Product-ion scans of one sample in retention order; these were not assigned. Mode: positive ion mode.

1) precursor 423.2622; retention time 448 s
MZ:
180.994 152.999 162.983 199.005 134.988 237.059 181.998 163.986 255.069 154.003 311.134 171.010 182.999
height:
100 44 34 16 12 4 4 2 2 2 1 1 1

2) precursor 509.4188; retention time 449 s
MZ:
296.201 133.089 89.062 296.703 177.117 85.104 327.211 71.089 183.216 134.094 297.205 99.120 113.135 441.169 205.097 90.066 283.183 117.095 127.152 83.088 239.156 340.226
height:
100 81 70 34 29 20 11 10 7 6 6 5 5 4 4 4 4 4 4 4 3 3

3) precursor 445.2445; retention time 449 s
MZ:
443.347 445.245 389.181 179.072 315.105 259.041 333.117
height:
100 11 5 4 4 3 2

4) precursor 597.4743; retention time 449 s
MZ:
133.089 89.063 177.117 384.256 384.758 85.104 183.215 134.093 71.089 221.144 87.046 127.152 117.094 113.135 318.211 97.104 415.263 563.340 271.270 90.066 318.715 362.243
height:
100 75 43 33 17 15 14 9 8 7 7 7 6 6 5 5 5 4 4 4 4 4

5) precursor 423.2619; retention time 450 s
MZ:
180.994 152.999 162.983 199.005 134.988 237.058 181.997 154.003 163.987 255.070 171.009 311.133 106.992 89.063
height:
100 48 36 16 12 4 4 2 2 1 1 1 1 1

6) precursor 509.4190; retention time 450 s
MZ:
133.089 89.063 296.200 177.116 296.702 85.104 71.088 327.209 134.092 283.181 274.187 183.215 127.151 441.167 90.066 107.073 297.203 318.213 111.120 178.121 195.130 99.120
height:
100 97 70 32 23 21 13 10 8 7 6 6 4 4 4 4 4 4 4 4 4 3

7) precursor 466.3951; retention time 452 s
MZ:
89.062 133.089 177.117 85.103 252.174 180.993 283.184 71.088 239.156 195.126 127.150 183.216 152.999 199.005 134.091 162.983 431.258 113.135 107.073 90.066 221.145 99.120
height:
100 86 27 18 16 16 12 10 8 7 6 6 5 5 5 5 4 4 4 4 3 3

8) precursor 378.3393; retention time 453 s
MZ:
89.062 133.089 85.104 195.128 151.100 177.117 71.088 107.074 90.066 230.161 134.091 196.129 99.119 183.214
height:
100 60 45 31 16 16 15 8 5 5 4 4 4 3

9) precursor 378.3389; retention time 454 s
MZ:
89.062 133.089 195.128 85.104 177.115 151.098 71.088 230.159 83.089 90.066 159.121 149.060 107.072 121.103 127.150
height:
100 79 50 35 17 15 14 12 7 7 5 5 5 4 4

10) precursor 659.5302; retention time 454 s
MZ:
133.089 89.062 177.116 641.499 183.215 221.143 459.291 659.532 271.271 642.503 315.299 117.095 127.151 85.104 227.242 134.092 265.169 99.120 178.121 184.219 113.135 175.102
height:
100 52 51 21 18 13 12 10 9 8 8 7 6 6 5 5 5 4 4 4 4 4

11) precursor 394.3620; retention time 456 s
MZ:
89.063 133.090 195.128 85.104 151.101 177.115 71.089 377.336 277.102 183.216 107.075
height:
100 89 56 27 23 16 10 9 8 8 7

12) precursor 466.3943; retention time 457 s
MZ:
89.062 133.089 177.116 85.104 283.182 71.089 134.093 90.065 239.154 252.173 183.212 195.129 83.089 151.100 99.120 107.072 345.236 87.045 133.057 296.700 117.095 141.167
height:
100 79 23 19 14 9 7 7 5 5 5 5 4 3 3 3 3 3 2 2 2 2

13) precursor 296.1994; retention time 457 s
MZ:
296.200 207.058 251.086 161.068 163.032 277.102 181.042 183.084 205.096 233.075 189.047 145.021 215.028 274.187 225.069 252.087 197.018 119.007 278.105 137.014 179.011 126.046
height:
100 63 60 47 46 44 40 34 33 29 22 18 17 16 12 11 9 8 6 6 6 5

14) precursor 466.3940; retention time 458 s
MZ:
89.062 133.089 177.116 85.103 283.183 71.088 239.153 134.092 90.065 252.173 183.215 107.074 113.135 195.128 111.119 178.119 87.047 151.099 97.104 284.184 127.150 277.102
height:
100 75 21 19 15 12 9 7 5 5 5 4 4 4 3 3 3 3 3 3 3 3

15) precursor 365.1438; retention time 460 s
MZ:
365.144 362.741 207.054 243.105 181.043 105.037 251.085 233.074 163.031 363.238 337.213 273.181
height:
100 28 10 9 8 7 7 7 6 6 6 5

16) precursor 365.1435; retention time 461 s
MZ:
365.144 362.745 207.060 251.084 243.105 362.237 163.034 215.027 363.239
height:
100 9 8 7 7 6 6 6 5

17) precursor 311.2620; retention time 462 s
MZ:
149.063 105.035 311.264 125.102
height:
100 47 29 3

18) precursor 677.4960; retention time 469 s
MZ:
677.495 365.143 337.110 366.148 338.114 367.150 133.087 631.408 675.477 177.117 674.475 163.080 339.114
height:
100 48 22 8 4 1 1 1 1 1 1 1 1

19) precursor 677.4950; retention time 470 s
MZ:
677.495 365.143 337.110 366.147 338.114 133.088 675.470 337.049 163.083 365.053 367.147
height:
100 74 36 13 5 2 1 1 1 1 1

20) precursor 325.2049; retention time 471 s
MZ:
186.225 325.209 184.210 187.227 215.028 197.015 160.996 251.087 233.077
height:
100 21 12 11 8 4 4 3 3

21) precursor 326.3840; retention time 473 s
MZ:
326.384 186.225 187.228 184.210 197.014 215.023
height:
100 22 3 2 1 1

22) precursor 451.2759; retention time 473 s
MZ:
451.275 133.088 395.207 321.138 121.104 205.162 383.343 89.062 449.288 397.292 229.157
height:
100 14 10 4 4 4 4 4 3 3 3

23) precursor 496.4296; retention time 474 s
MZ:
133.088 89.062 177.114 283.183 479.412 494.346 85.105 493.344 195.124 494.576 142.089 197.228 284.188
height:
100 45 41 23 23 23 21 21 19 16 13 11 10

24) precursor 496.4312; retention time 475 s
MZ:
133.089 89.062 283.179 177.116 494.341 494.573 261.113 285.071 493.332 329.305 311.264 85.104 81.073
height:
100 68 38 35 32 28 27 23 22 19 19 18 16

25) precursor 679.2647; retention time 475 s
MZ:
365.142 677.495 337.111 366.146 338.114 339.117 367.149 677.358 243.101 133.088 395.371
height:
100 92 55 25 10 3 3 2 1 1 1

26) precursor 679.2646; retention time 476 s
MZ:
365.142 677.494 337.111 366.146 338.114 367.149 366.094 365.063 133.088 677.323 339.119 277.223
height:
100 73 51 25 10 3 2 1 1 1 1 1

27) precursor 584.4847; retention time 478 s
MZ:
133.089 89.062 177.118 267.161 371.231 85.103 197.231 584.483 581.385 285.289 535.337 337.109 149.064 166.094 261.114
height:
100 46 32 25 24 15 14 9 9 8 8 8 7 7 7

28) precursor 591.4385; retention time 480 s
MZ:
411.370 412.372 589.439 429.382 413.377 591.444 81.072 393.358 430.382 589.335
height:
100 33 30 4 4 3 1 1 1 1

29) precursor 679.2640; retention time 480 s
MZ:
365.143 337.111 677.493 366.146 338.113 367.143 365.044 339.113
height:
100 47 43 22 10 3 1 1

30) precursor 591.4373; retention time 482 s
MZ:
411.370 412.373 589.439 413.377 429.380 81.073 403.240 165.095 393.360 337.105 107.051 95.087 123.120 333.285
height:
100 33 32 5 4 2 2 2 1 1 1 1 1 1

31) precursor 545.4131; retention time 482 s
MZ:
545.411 337.109 338.113 149.061 333.281 543.379 233.080 133.088 115.077 121.067 89.060 542.844 289.261
height:
100 19 5 4 3 3 2 2 2 2 2 2 2

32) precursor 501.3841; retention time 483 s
MZ:
501.385 499.384 261.111 262.115
height:
100 32 2 1

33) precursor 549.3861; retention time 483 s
MZ:
549.387 337.112 546.415 547.374 547.414 338.110 233.081 546.498 105.038
height:
100 28 24 14 9 6 6 2 2

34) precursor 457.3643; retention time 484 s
MZ:
457.358 455.359 421.352 422.359 439.366 215.148 455.307 403.342 437.350 173.136 109.103 440.366 135.120 149.060 193.166 203.151 187.151 121.101 149.134 438.357 161.097 337.110
height:
100 65 38 13 9 5 5 5 5 5 4 4 4 3 3 3 3 3 2 2 2 2

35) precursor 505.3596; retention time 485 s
MZ:
505.359 502.388 503.391 503.339 101.063 337.114 377.203 337.166 502.304 501.379
height:
100 19 5 2 2 2 2 2 1 1

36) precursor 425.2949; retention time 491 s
MZ:
425.295 180.992 152.997 162.981 199.003 137.135 105.033
height:
100 13 6 4 3 2 2

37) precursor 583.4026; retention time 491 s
MZ:
583.404 267.161 117.092 337.111 581.426 580.403 505.343 581.371 580.378 331.220 558.021 125.001 177.116 447.295 580.898 133.090
height:
100 7 4 3 3 2 2 2 2 2 2 2 2 2 2 2

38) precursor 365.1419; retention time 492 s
MZ:
365.143 105.034 243.103 215.029
height:
100 10 6 5

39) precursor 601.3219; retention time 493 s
MZ:
601.322 315.102 545.258 527.248 259.037 179.071 499.252 471.183 546.259 528.251 316.104 501.263 500.253 177.031 443.187 445.202 427.191 502.272 365.144 197.081 472.191 213.032
height:
100 32 16 14 13 10 9 8 5 5 4 3 3 3 3 2 2 1 1 1 1 1

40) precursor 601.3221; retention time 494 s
MZ:
601.322 315.102 527.246 259.038 545.258 179.070 499.251 471.183 316.105 501.265 546.261 443.188 528.250 177.031 500.255 472.187 445.202 241.026 197.082 215.047 180.074 213.030
height:
100 41 19 18 17 15 12 10 5 5 5 4 4 4 3 3 3 2 2 2 2 2

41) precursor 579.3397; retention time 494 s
MZ:
262.999 180.992 235.003 244.988 319.063 264.003 199.003 237.056 219.008 216.992 162.983 449.200 152.997 291.067 375.126 393.138 293.118 281.011 191.014 236.007 145.007 275.073
height:
100 50 32 20 12 11 10 10 9 8 7 6 5 5 4 4 4 4 3 3 3 2

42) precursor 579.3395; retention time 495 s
MZ:
262.999 180.992 235.003 244.988 319.062 237.056 199.003 219.008 264.002 216.992 152.997 162.981 449.201 375.127 393.137 281.009 191.012 293.120 236.008 291.067 337.073 275.071
height:
100 50 38 19 15 10 9 9 9 8 8 7 6 6 5 4 4 4 4 4 3 3

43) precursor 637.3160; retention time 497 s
MZ:
581.252 637.316 393.092 582.256 525.189 337.029 526.192 147.119 394.096 583.258 469.125 239.050 338.032 295.114 325.205 337.109 449.157 189.167 260.998 527.194 161.134
height:
100 41 34 31 29 24 8 7 5 5 5 4 3 2 2 2 1 1 1 1 1

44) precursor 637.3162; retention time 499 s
MZ:
581.252 393.092 637.317 525.189 582.256 337.028 526.192 147.119 394.096 583.260 469.126 239.051 325.204 338.032 295.113 527.197 337.109 189.165 355.040 470.129 161.135 395.098
height:
100 38 34 32 32 27 9 8 6 6 5 5 3 3 3 2 2 2 2 1 1 1

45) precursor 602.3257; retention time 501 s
MZ:
315.101 602.326 365.139 527.247 545.255 179.071 259.037 499.253 175.135 117.093 447.300 471.181 599.375 600.383 316.103 389.255 599.442 501.263 472.187 337.114 600.434 366.142
height:
100 70 54 44 35 35 31 27 17 17 16 15 14 13 12 11 10 9 9 8 8 8

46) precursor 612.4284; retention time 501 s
MZ:
612.425 609.384 608.887 337.107 609.879 180.992 315.098 365.140 269.138 283.269 267.157 447.301 117.094 610.322 233.180 186.127 317.178 445.275 209.061
height:
100 5 5 3 3 3 2 2 2 2 2 2 2 2 1 1 1 1 1

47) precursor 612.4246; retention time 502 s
MZ:
612.424 609.384 117.093 283.267 269.145 610.347 608.875 233.179 265.119 209.056 610.392 609.886 417.240 563.387 389.258 489.349 179.066 175.135 337.108 331.210 315.100 267.163
height:
100 7 4 4 4 3 3 2 2 2 2 2 2 2 1 1 1 1 1 1 1 1

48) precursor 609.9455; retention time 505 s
MZ:
608.385 445.320 489.347 607.419 323.091 331.213 417.245 367.115 389.256 365.144 603.422 577.403 606.419 89.063 133.087 337.112 175.136 313.211 357.261 455.170 604.424 117.093
height:
100 9 9 8 7 6 6 6 5 5 5 5 4 4 4 4 4 4 4 4 4 4

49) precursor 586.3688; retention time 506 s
MZ:
586.366 445.319 583.414 337.107 489.349 411.151 367.118 323.091 584.389 133.088 169.028 125.002 533.374 583.900 151.017 584.433 577.405 471.333 85.106 177.116 446.320 534.370
height:
100 12 12 11 10 9 8 8 7 7 7 5 5 5 5 5 4 4 4 4 4 4

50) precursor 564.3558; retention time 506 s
MZ:
564.354 207.138 561.435 401.295 207.102 445.320 323.087 251.128 337.107 267.159 249.151 367.121 505.298 165.092 283.268 133.087 411.143 533.370 489.339 261.111 169.028 383.280
height:
100 39 32 19 17 13 12 11 11 10 9 8 7 7 7 6 6 6 6 5 5 5

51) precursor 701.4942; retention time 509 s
MZ:
701.492 699.482 133.087 365.141 337.112 117.093 659.296 163.081 698.450 89.062 147.049 407.071 311.291 687.488 309.286 207.113 119.056 699.378
height:
100 5 5 4 3 3 3 3 2 2 2 2 2 2 2 2 1 1

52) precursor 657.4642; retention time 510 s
MZ:
657.466 338.109 339.113 310.287 337.108 655.477 655.432 133.089 177.114 654.370 655.335 654.482 311.288 611.910
height:
100 3 3 3 2 2 2 2 2 2 2 1 1 1

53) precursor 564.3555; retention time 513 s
MZ:
207.139 564.354 309.283 207.102 251.128 267.161 208.143 165.090 445.320 310.284 561.386 266.151 411.148 101.062 252.134 489.347 562.387 323.087 208.104 89.062 427.313 499.200
height:
100 54 32 28 23 14 13 12 9 8 7 7 6 6 6 5 5 5 5 5 5 4

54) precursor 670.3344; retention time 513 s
MZ:
670.332 325.203 365.143 133.087 667.449 337.112 667.499 119.054 89.062 366.147 668.498 163.081 167.059 207.111 177.115 147.048 326.211 115.079 239.106 666.452 355.082 515.371
height:
100 21 20 17 11 9 8 8 8 7 7 6 6 5 5 5 4 4 4 4 4 4

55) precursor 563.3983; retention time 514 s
MZ:
207.138 251.130 207.106 309.283 208.142 165.089 561.392 267.159 560.331 337.108 563.400 561.895 325.204 533.374 411.145 310.284 252.130 455.164 437.238 249.147 401.301 133.088
height:
100 21 17 15 15 10 9 8 7 6 6 5 5 5 5 5 5 5 4 4 4 4

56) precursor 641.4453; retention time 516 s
MZ:
641.445 325.202 337.109 326.209 505.339 175.134 389.253 117.092 338.115 639.416 639.448 638.433 447.302 563.385 638.381 233.179 255.156 297.284 621.424 331.206 313.204 177.113
height:
100 14 11 3 2 2 2 2 2 2 2 2 2 1 1 1 1 1 1 1 1 1

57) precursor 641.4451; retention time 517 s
MZ:
641.445 325.204 337.109 117.092 389.253 326.207 563.386 338.117 447.299 331.218 621.427 639.385 506.349 639.462 175.135 305.162 186.124 545.367 303.145 505.342 327.206 371.248
height:
100 13 11 4 3 3 2 2 2 2 2 2 1 1 1 1 1 1 1 1 1 1

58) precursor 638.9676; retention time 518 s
MZ:
325.202 337.108 338.113 447.293 117.091 175.134 326.205 233.177 505.344 635.442 389.257 637.386 157.124 139.112 637.459 636.442 371.243 331.213 563.392 313.198 621.430 176.137
height:
100 58 21 18 17 17 16 15 15 15 13 13 12 12 10 10 10 9 8 8 8 7

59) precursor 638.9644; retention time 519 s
MZ:
325.203 337.108 637.404 635.443 636.437 117.092 563.380 338.108 326.208 389.253 157.124 447.297 505.338 175.129 157.107 115.078 337.014 371.235 81.033 621.423 390.256
height:
100 78 31 21 18 18 16 15 14 12 12 10 10 10 9 7 7 6 6 6 6

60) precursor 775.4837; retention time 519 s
MZ:
775.483 337.106 773.545 85.104 465.337 184.076 169.029 771.563 124.999
height:
100 3 3 2 1 1 1 1 1

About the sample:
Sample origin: Homo sapiens
Mass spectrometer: maXis
Preparation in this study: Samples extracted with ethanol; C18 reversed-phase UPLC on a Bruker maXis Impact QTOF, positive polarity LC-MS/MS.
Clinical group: healthy late preterm infant
Method: C18 RP-UPLC maXis Impact positive mode
Material: oral cavity swab
